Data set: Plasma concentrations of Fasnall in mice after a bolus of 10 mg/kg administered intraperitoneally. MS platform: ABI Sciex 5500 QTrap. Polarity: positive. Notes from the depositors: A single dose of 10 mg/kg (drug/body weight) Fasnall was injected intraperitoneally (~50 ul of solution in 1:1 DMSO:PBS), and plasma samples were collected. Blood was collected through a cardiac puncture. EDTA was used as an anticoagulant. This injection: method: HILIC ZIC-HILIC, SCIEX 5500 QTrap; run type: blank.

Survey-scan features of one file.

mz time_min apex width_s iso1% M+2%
122.027 7.45 6.3e4 78 - -
60.080 8.83 4.0e3 155 - -
